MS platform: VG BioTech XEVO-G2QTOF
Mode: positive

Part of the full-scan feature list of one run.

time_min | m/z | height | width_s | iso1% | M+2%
0.82 | 290.8 | 6.6e2 | 2 | - | -
0.83 | 208.9 | 1.3e2 | 2 | - | -
5.89 | 169.1 | 1.6e2 | 17 | - | -
5.90 | 169.1 | 3.2e2 | 4 | - | -
13.10 | 114.0 | 5.8e1 | 10 | - | -
